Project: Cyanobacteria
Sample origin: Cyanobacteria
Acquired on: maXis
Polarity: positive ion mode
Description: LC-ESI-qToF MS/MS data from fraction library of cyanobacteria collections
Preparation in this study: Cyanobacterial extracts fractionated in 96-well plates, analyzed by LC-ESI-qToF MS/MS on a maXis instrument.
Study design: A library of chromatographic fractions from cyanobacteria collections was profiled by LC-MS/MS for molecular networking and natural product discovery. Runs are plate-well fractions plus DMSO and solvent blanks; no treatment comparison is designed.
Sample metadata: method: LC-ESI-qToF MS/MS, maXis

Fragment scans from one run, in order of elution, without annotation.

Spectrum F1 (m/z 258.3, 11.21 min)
strong (>30%): 258.3
medium (5-30%): 47.6 110.1 126.4 134.6 141.0 202.4 255.2 256.3 256.3

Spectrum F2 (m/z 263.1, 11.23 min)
strong (>30%): 261.1 263.1
medium (5-30%): 120.1 124.7 191.6 199.1 240.0 261.0 263.2 263.2

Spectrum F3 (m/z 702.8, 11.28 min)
strong (>30%): 227.0 362.9 430.9
medium (5-30%): 159.0 228.0 346.2 361.1 431.9 498.9 566.9

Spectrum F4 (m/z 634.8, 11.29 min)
strong (>30%): 159.0 227.0 362.9 430.9
medium (5-30%): 91.0 109.1 294.9 432.9 498.9 631.4

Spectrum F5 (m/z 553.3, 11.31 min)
strong (>30%): 497.3
medium (5-30%): 227.0 441.2 498.3 499.3 550.6 550.6
weak (<5%): 239.0 263.2 352.9

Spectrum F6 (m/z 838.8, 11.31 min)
strong (>30%): 227.0
medium (5-30%): 159.0 294.9 362.9 430.9 498.9 566.9 634.9 702.9 838.6

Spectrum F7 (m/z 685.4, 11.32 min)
strong (>30%): 685.4
medium (5-30%): 72.5 163.0 218.9 227.0 330.3 362.9 649.3 681.4 682.7

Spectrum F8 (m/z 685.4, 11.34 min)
strong (>30%): 685.4
medium (5-30%): 159.0 171.3 227.0 245.0 311.3 382.1 430.9 569.5 683.4

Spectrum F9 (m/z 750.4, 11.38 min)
strong (>30%): 709.4 710.4 711.4
medium (5-30%): 712.4
weak (<5%): 713.4

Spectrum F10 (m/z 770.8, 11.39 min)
strong (>30%): 227.0
medium (5-30%): 159.0 360.9 362.9 430.9 473.1 498.9 566.9 634.9 702.9

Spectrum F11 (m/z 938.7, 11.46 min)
strong (>30%): 227.0
medium (5-30%): 159.0 362.9 391.0 430.9 498.9 566.9 634.9 770.9 866.8

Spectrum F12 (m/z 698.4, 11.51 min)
strong (>30%): 227.0 362.9 430.9 566.9 698.5
medium (5-30%): 159.0 294.9 498.9 634.9 696.6

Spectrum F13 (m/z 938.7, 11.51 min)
strong (>30%): 227.0
medium (5-30%): 228.0 362.9 430.9 498.9 634.9 702.9 770.9 771.9 802.8

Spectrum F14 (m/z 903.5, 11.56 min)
strong (>30%): 227.0 903.6
medium (5-30%): 362.9 537.2 538.3 565.2 625.3 626.3 634.9 770.9

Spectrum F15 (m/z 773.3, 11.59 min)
strong (>30%): 227.0 498.9 773.4
medium (5-30%): 159.0 362.9 417.0 430.9 473.1 566.9 634.9

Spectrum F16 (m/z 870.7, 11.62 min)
strong (>30%): 227.0
medium (5-30%): 159.0 294.9 362.9 430.9 566.9 612.5 634.9 702.9 868.6

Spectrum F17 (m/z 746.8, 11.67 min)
strong (>30%): 709.4
medium (5-30%): 159.0 227.0 693.3 710.4 711.4 746.8
weak (<5%): 430.9 653.3 744.8

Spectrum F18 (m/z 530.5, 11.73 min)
strong (>30%): 530.5
medium (5-30%): 159.0 227.0 362.9 430.9
weak (<5%): 177.0 399.4 460.3 528.5 530.4

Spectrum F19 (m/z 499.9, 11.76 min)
strong (>30%): 227.0
medium (5-30%): 159.0 294.9 362.9 456.8 496.6 497.3 497.6
weak (<5%): 178.6 346.2

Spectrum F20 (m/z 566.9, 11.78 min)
strong (>30%): 227.0 362.9 430.9
medium (5-30%): 159.0 228.0 294.9 364.9 431.9 498.9 522.6

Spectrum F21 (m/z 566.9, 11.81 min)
strong (>30%): 159.0 227.0 362.9 430.9
medium (5-30%): 91.0 121.1 294.9 363.9 432.9 522.6

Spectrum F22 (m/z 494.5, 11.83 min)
strong (>30%): 494.6
medium (5-30%): 227.0
weak (<5%): 159.0 242.3 270.3 362.9 430.9 491.5 492.5 494.4

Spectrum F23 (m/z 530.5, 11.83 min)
strong (>30%): 530.5
medium (5-30%): 114.1 158.9 159.0 227.0 362.9 430.9 486.0 528.6 530.7

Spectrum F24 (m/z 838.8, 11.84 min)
strong (>30%): 227.0 566.9
medium (5-30%): 159.0 228.0 362.9 430.9 498.9 702.9 770.8 838.8

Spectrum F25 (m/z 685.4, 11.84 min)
strong (>30%): 685.4
medium (5-30%): 135.2 156.5 159.0 227.0 324.3 420.9 456.8 583.9 597.5

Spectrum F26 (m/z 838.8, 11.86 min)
strong (>30%): 227.0
medium (5-30%): 159.0 228.0 362.9 422.9 430.9 566.9 634.9 702.9 770.8

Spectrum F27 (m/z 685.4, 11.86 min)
strong (>30%): 685.4
medium (5-30%): 159.0 207.1 227.0 301.8 348.2 379.9 413.0 473.8 683.5

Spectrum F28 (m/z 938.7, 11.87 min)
strong (>30%): 227.0
medium (5-30%): 295.0 362.9 430.9 566.9 634.9 702.9 770.8 838.8 872.8

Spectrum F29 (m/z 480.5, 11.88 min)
strong (>30%): 480.5
medium (5-30%): 256.3 480.5
weak (<5%): 240.3 256.3 257.3 296.4 340.3 448.4 480.2

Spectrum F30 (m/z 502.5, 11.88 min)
strong (>30%): 502.5
medium (5-30%): 105.0 159.0 227.0 228.0 229.0 292.6 371.2 388.9 500.5
